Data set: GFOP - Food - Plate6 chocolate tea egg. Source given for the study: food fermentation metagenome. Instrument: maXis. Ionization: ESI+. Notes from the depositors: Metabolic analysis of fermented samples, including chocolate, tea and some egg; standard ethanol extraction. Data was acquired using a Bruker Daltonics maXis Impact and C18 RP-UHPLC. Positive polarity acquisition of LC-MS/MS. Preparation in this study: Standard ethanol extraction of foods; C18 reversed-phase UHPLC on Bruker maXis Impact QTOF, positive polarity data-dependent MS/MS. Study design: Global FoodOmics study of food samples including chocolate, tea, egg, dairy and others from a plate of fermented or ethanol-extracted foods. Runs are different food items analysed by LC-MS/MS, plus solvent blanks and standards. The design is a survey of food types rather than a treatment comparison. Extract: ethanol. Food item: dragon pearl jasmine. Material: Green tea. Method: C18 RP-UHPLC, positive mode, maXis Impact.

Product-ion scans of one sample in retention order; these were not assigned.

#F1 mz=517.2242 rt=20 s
129.103:13; 130.049:5; 158.082:36; 175.108:100; 176.112:8
231.066:7; 249.075:16; 369.144:6; 387.156:45; 388.155:4

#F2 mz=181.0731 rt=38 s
108.057:9; 110.070:11; 113.036:7; 122.056:5; 123.043:10
135.068:7; 137.079:12; 138.066:100; 163.065:11; 181.073:49

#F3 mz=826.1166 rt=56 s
188.071:30; 189.074:4; 203.054:3; 205.097:15; 206.100:2
622.029:100; 623.031:15

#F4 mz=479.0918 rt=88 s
139.040:100; 140.042:10; 217.000:4; 225.007:6; 243.019:9
261.029:11; 345.026:4; 363.038:18; 381.046:15; 393.048:4

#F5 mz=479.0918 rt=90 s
139.039:100; 140.043:8; 225.005:6; 243.018:9; 261.031:10
337.024:6; 345.028:6; 363.038:20; 364.043:5; 381.048:11

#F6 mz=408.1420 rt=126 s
144.037:12; 166.045:17; 175.051:11; 195.088:11; 204.064:21
217.070:69; 232.072:96; 235.081:20; 241.077:100; 320.106:34

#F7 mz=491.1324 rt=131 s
163.038:22; 195.088:61; 251.021:28; 267.021:14; 269.033:100
273.027:10; 285.031:12; 295.008:9; 313.023:28; 315.060:8

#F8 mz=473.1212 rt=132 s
84.961:43; 102.969:12; 195.091:12; 279.038:10; 287.066:7
297.051:57; 298.052:5; 301.073:4; 315.061:100; 316.067:12

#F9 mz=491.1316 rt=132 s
163.039:27; 195.088:98; 196.092:10; 251.022:23; 267.017:19
269.035:100; 270.036:13; 285.029:13; 295.012:12; 313.024:36

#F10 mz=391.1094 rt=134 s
138.067:14; 195.088:100; 196.091:11

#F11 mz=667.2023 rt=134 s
84.960:6; 195.087:6; 279.040:12; 297.051:63; 298.052:5
315.061:100; 316.064:11; 491.132:4; 622.030:21; 623.037:4

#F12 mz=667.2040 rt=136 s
84.961:8; 195.089:10; 279.041:11; 297.051:60; 298.054:8
315.063:100; 316.065:9; 473.126:7; 622.028:58; 623.030:10

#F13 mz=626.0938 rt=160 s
540.004:3; 541.010:10; 559.019:3; 622.030:11; 623.032:100
624.034:21

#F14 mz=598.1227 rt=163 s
127.042:28; 139.040:40; 163.039:25; 247.061:36; 257.049:29
311.051:63; 409.090:40; 431.077:34; 449.083:100; 483.058:37

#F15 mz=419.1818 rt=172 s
114.092:100; 115.093:9; 138.054:3; 139.042:8; 163.041:4
206.081:39; 207.086:6; 218.084:3; 251.139:92; 252.142:16

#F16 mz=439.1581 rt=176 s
123.044:13; 124.040:8; 138.055:24; 147.046:6; 150.055:17
153.021:14; 185.043:6; 202.061:9; 272.091:7; 439.158:100

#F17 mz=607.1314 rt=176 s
139.038:11; 165.018:43; 179.035:20; 195.088:12; 221.044:43
233.045:39; 251.055:27; 269.065:100; 270.072:20; 287.076:9

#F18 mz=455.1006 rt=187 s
123.045:6; 139.039:100; 140.043:9; 153.021:8; 197.012:11
227.021:8; 243.070:7; 245.035:9; 347.041:12; 365.055:11

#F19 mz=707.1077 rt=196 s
139.039:100; 163.040:16; 289.071:80; 290.075:12; 345.029:19
363.039:25; 381.051:14; 497.036:10; 515.049:14; 685.072:23

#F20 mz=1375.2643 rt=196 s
139.039:100; 140.043:7; 151.039:25; 153.019:7; 289.071:46
290.074:7; 307.082:9; 459.093:57; 460.096:13; 461.097:3

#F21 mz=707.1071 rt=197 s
139.039:100; 153.018:9; 163.038:10; 205.050:9; 289.071:49
345.030:15; 363.040:18; 515.051:14; 533.060:8; 685.071:13

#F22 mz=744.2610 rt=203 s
177.055:7; 205.050:24; 250.108:100; 251.111:15; 262.108:58
263.112:9; 400.140:21; 401.144:6; 570.163:19; 571.163:7

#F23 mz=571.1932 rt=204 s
114.092:100; 139.040:16; 153.020:12; 205.049:13; 206.083:17
218.083:14; 251.138:60; 252.143:15; 263.139:12; 401.173:46

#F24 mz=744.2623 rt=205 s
139.040:5; 177.055:8; 205.051:20; 250.108:100; 251.111:15
262.108:44; 263.110:10; 400.141:25; 570.161:18; 571.164:7

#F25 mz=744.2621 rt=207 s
177.055:8; 205.050:23; 250.108:100; 251.111:15; 262.108:54
263.111:9; 400.139:20; 401.141:5; 570.160:18; 571.165:5

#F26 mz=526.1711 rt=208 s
139.040:10; 153.017:8; 163.039:8; 179.034:6; 191.034:100
192.041:7; 203.034:25; 297.078:5; 323.058:16; 341.067:14

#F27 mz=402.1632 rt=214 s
70.067:11; 112.087:9; 123.046:10; 177.056:31; 191.070:49
205.051:28; 208.100:13; 233.090:19; 250.118:96; 402.166:100

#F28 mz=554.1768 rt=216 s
133.066:18; 156.078:22; 161.060:48; 163.073:11; 191.071:40
193.086:43; 233.091:17; 250.119:52; 384.157:25; 554.176:100

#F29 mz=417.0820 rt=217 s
114.095:7; 139.040:15; 153.020:100; 154.023:8; 163.038:15
177.055:15; 201.053:8; 205.050:9; 229.048:13; 247.062:27

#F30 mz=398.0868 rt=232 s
143.003:5; 191.036:4; 201.007:7; 219.018:8; 237.029:15
287.054:100; 288.058:18; 361.023:10; 362.027:4; 379.031:15
